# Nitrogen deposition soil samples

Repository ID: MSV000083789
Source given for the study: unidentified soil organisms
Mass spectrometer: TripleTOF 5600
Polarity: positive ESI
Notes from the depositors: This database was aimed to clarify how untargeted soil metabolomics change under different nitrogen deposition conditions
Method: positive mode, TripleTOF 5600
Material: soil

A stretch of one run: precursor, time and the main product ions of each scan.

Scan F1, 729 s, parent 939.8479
strong (>30%): 639.5844
medium (5-30%): 358.3119 375.3401 384.3272 401.3523 921.8302
weak (<5%): 355.2929 367.3081 375.3645 381.3694 619.5715 619.6091 619.6331 639.6237 665.5987

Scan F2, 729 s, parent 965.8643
strong (>30%): 665.5878 965.8736
medium (5-30%): 358.3091 384.3219 401.3500 620.5928 645.6203 647.6280 902.8544 920.8759 920.9092 947.8337 947.8888 947.9120
weak (<5%): 382.3800 401.3205 401.3841 619.6172 620.6157 639.5679 646.6044 646.6205 646.6565 647.6050 665.6872 947.8580 947.9338

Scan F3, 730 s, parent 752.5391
strong (>30%): 563.5007
medium (5-30%): 645.6187
weak (<5%): 69.0733 85.1011 121.1055 381.3979 577.5406 647.6356 665.6362 675.6998

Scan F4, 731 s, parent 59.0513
strong (>30%): 43.0211
weak (<5%): 42.0143

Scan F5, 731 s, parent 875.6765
strong (>30%): 645.6303 663.6421 681.6403 875.6771
medium (5-30%): 195.0340 364.3524 381.3779 576.5088 645.6761 646.6166 681.6653
weak (<5%): 337.2831

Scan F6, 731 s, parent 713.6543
strong (>30%): 695.6382 713.6599
medium (5-30%): 367.2862 384.3253 386.3318 401.3496 412.3581 414.3623 431.4057 667.6086 691.6164 695.6071 695.6761
weak (<5%): 325.1391 425.3296 668.6090 668.6619

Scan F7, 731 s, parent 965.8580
strong (>30%): 384.3259 646.6374 647.6371 665.6003 947.8640
medium (5-30%): 355.3033 381.3742 401.3479 620.6082 645.6238 647.6118 647.6665 664.6473 920.8589 920.9064
weak (<5%): 382.3886 401.3658 646.6597

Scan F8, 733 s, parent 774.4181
strong (>30%): 74.0982 384.3260 665.5941 701.6154
medium (5-30%): 107.0496 401.3537 665.5146 667.6224 683.5781 683.6063 693.5846 693.6358 729.6362 774.4268
weak (<5%): 60.0846 105.0727 131.0835 159.0760 163.0788 181.0903 189.0890 193.0837 207.1023 223.1296 277.1287 355.3091 386.3518 685.6304 689.6064 693.6127 693.6627 697.6406 729.6953

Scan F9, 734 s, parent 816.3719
strong (>30%): 816.3694
medium (5-30%): 189.0907
weak (<5%): 107.0503 121.0640 133.0642 135.0787 145.0666 161.0927 163.0742 163.0855 207.0982 219.1159 325.1447 339.2969 384.3179 401.3523 539.4914 590.4706 622.6299 665.6039 681.6437 701.6098 701.6314

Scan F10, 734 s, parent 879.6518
strong (>30%): 195.0372 879.6468
medium (5-30%): 116.9674 386.3424 401.3527 667.6013 685.6233
weak (<5%): 134.9810 196.0391 286.9876 606.6242 649.6569 667.6378 685.4426 685.5703 685.6423

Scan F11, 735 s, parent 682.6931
strong (>30%): 646.6331
medium (5-30%): 365.3619 381.3851 382.3876 664.6431
weak (<5%): 100.1129 101.1154 364.3587 384.3257 619.6053 628.6238 637.6209 645.6269 665.6011

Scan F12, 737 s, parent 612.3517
strong (>30%): 133.0666 147.0792 163.0786 221.0965 266.9984 355.0677 356.0691 357.0690
medium (5-30%): 73.0504 119.0533 121.0656 145.0708 193.0838 203.1076 223.0683 223.0857 268.9981 283.0374 283.0563 327.1601 339.2062 343.1592 358.0610 402.9978 417.0315 594.5586 595.3234 612.3474
weak (<5%): 107.0543 135.0821 223.1268 416.0413

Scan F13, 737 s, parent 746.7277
strong (>30%): 384.3235 401.3510 665.5937 701.6154
medium (5-30%): 666.5987 669.6157 683.6057
weak (<5%): 105.0702 117.0689 131.0857 337.2862 355.2967 386.3448 387.3383 687.6129 687.6317 702.6113

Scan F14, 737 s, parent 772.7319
strong (>30%): 384.3310 401.3523 665.5795 695.6567
medium (5-30%): 88.1128 131.0847 355.3011 367.3141 385.3338 401.3682 414.3680 414.3834 665.6144 667.6351 701.6164 713.6289 713.6792
weak (<5%): 102.1296 105.0666 171.1159 187.1483 367.2829 401.3221 683.6125 704.6163

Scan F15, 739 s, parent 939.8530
strong (>30%): 401.3522 639.5750 665.5982 939.8402
medium (5-30%): 358.3115 375.3436 384.3276 683.5972 921.8046 921.8498 923.8329
weak (<5%): 105.0704 145.1016 237.0832 367.2900 667.6208 683.6442 723.5960 921.8736 922.8513

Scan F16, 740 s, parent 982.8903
strong (>30%): 665.5955 965.8580
medium (5-30%): 384.3226 401.3506 639.5668 639.5842 667.6144 683.6068 923.8449 947.8411 947.8804 982.8901
weak (<5%): 355.2903 375.3219 375.3485 386.3362 386.3563 399.3431 402.3602 403.3661 429.1009 639.6130 646.6356 663.5853 664.5790 664.5932 666.5923 739.5743 923.8145 946.8348 966.8713

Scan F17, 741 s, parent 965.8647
strong (>30%): 665.6002 965.8729
medium (5-30%): 384.3264 401.3515 646.6299 647.6312 683.6054 947.8734
weak (<5%): 355.2982 367.3034 381.3862 382.3138 382.3859 383.3908 386.3446 403.3696 645.6336 647.6739 663.6454 664.6270 664.6492 667.6022 724.6226 920.8990 929.8918 962.8203

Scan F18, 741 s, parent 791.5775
strong (>30%): 723.5942
medium (5-30%): 122.0995 283.0099 509.5100 666.5913 677.2815 774.4080
weak (<5%): 283.0305 374.1883 619.5322

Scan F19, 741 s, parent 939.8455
strong (>30%): 665.5978 939.8422
medium (5-30%): 384.3282 401.3539 639.5724 639.6028 683.5889 921.8137 921.8437
weak (<5%): 549.4518 666.5778 683.6217 683.6316 921.9000 922.8163

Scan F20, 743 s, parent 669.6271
strong (>30%): 386.3385 403.3648 669.6208
medium (5-30%): 105.0698
weak (<5%): 95.0866 122.0964 288.2379 294.2598 387.3394

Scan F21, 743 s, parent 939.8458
strong (>30%): 384.3294 401.3539 665.5920 939.8366
medium (5-30%): 386.3412 683.6187 921.8223 921.8583
weak (<5%): 105.0709 355.2939 367.2929 367.3064 403.3699 639.6007 921.8940

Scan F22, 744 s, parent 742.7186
strong (>30%): 74.0983 386.3424 742.7124
medium (5-30%): 403.3727 647.6561 665.5950 669.6194 683.6528
weak (<5%): 105.0710 381.3923 384.3080 384.3286 401.3607 647.6289 665.6177 665.6503 669.6611 683.6117 697.6443

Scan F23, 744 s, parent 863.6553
strong (>30%): 195.0376 863.6475
medium (5-30%): 116.9688
weak (<5%): 102.1320 134.9785

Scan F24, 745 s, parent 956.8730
strong (>30%): 665.5923 939.8406
medium (5-30%): 384.3278 386.3428 401.3513 683.5928 921.8422 939.8909
weak (<5%): 105.0696 131.0859 355.2991 375.3419 403.3615 639.5917 666.5863 683.6378 921.7902 939.9249

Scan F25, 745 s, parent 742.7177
strong (>30%): 74.0983 742.7148
medium (5-30%): 384.3229 401.3486 647.6360 665.5919 669.6464 683.6578 708.6014
weak (<5%): 46.0734 100.1131 102.1289 105.0703 381.3889 382.3715 382.3798 383.3872 383.4130 384.3400 386.3424 386.3542 403.3524 403.3673 414.3850 643.6030 646.6371 647.6847 664.6313 665.6406 665.6849 667.6406 669.6015 683.5719 683.6134 697.6315 708.5693

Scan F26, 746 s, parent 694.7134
strong (>30%): 649.6588
medium (5-30%): 366.3743 383.3965
weak (<5%): 100.1134 381.3745 411.4357 412.4193 575.2557 635.6044 676.6771

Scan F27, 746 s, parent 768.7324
strong (>30%): 386.3380 669.6307 768.7271
medium (5-30%): 100.1126 403.3698
weak (<5%): 83.0858 99.0963 102.1299 105.0694 122.1000 381.3922 383.4010 386.3656 396.1681 497.1769 509.4647 509.4865 645.6429 649.6202 670.6496 673.6652 681.6605 684.2792 694.6062 708.5833

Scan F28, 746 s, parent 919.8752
strong (>30%): 645.6264 919.8760
medium (5-30%): 381.3879 663.6358 708.5990 901.8616
weak (<5%): 100.1141 364.3541 366.3727 383.3865 383.4010 619.5950 619.6200 627.6176 643.5862 646.6134 649.6436 723.5845 901.8284 901.9000

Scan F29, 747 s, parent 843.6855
strong (>30%): 649.6568
medium (5-30%): 195.0361 383.3989 723.6061 843.6851
weak (<5%): 100.1138 116.9697 142.1583 158.1586 366.3727 366.3876 383.3704 396.1758 538.5118 650.6496 723.5624 841.0504

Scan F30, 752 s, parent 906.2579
strong (>30%): 355.0700 429.0887 906.2572
medium (5-30%): 221.0846 281.0516 341.0178
weak (<5%): 73.0486 147.0655 207.0325 266.9980 295.1059 326.9618 359.0252 369.1224 400.9785 400.9978 415.0344 415.0554 427.7421 430.0921 475.0028 489.0393 489.0601 503.1086 563.0852 577.1234 651.1410 651.1682 723.6237 724.6049 889.2152 889.2594 889.3977
